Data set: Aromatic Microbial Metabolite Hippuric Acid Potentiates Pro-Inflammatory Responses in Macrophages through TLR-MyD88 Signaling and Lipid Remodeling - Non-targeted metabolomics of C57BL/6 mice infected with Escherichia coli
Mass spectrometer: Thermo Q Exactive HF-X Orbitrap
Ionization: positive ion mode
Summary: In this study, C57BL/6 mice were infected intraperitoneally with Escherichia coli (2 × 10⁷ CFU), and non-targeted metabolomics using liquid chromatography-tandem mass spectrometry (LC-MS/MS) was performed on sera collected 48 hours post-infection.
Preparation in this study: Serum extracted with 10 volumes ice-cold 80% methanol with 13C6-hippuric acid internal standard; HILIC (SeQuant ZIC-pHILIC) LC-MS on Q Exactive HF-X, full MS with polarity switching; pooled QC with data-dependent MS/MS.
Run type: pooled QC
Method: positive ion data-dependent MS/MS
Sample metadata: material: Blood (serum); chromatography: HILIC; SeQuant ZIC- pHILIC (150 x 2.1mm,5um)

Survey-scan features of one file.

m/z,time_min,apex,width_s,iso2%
302.1264,4.56,3.5e5,15,-
281.1408,4.57,5.0e6,15,-
325.2023,4.57,3.7e6,16,53
158.1180,4.57,2.7e6,25,-
303.1227,4.57,1.5e6,15,-
239.1066,4.57,1.4e6,36,-
298.1674,4.57,1.2e6,14,-
470.2582,4.57,1.2e6,17,-
447.1823,4.57,3.7e5,14,-
186.0937,4.57,3.4e5,19,-
155.1112,4.57,3.4e5,15,-
101.0601,4.59,5.1e6,15,-
119.0707,4.59,4.4e6,17,-
61.0400,4.59,1.7e6,5,-
160.0973,4.59,7.9e5,15,-
159.0633,4.59,7.3e5,20,-
263.1302,4.59,6.5e5,15,-
384.2042,4.59,3.6e5,15,-
112.0761,4.59,3.5e5,20,-
83.0494,4.60,2.8e6,17,-
252.1255,4.60,4.8e5,17,-
542.3236,4.60,4.6e5,25,-
425.2003,4.60,3.4e5,16,-
258.0817,4.62,3.1e5,19,-
469.2620,4.63,6.1e5,18,-
168.1235,4.64,4.1e6,15,-
104.1073,4.64,3.7e6,6,-
166.0728,4.64,2.3e6,10,-
229.1553,4.67,3.6e6,13,-
130.0503,4.69,2.8e6,16,-
156.9811,4.69,3.2e5,117,-
121.0724,4.70,5.8e6,3,-
173.0674,4.70,6.0e5,16,-
88.0760,4.71,2.6e6,37,-
197.1137,4.71,8.5e5,8,-
61.0393,4.71,7.7e5,4,-
113.0349,4.71,4.3e5,15,-
114.0916,4.73,4.3e6,39,-
85.1324,4.73,1.1e6,4,-
195.1232,4.74,4.9e6,19,-
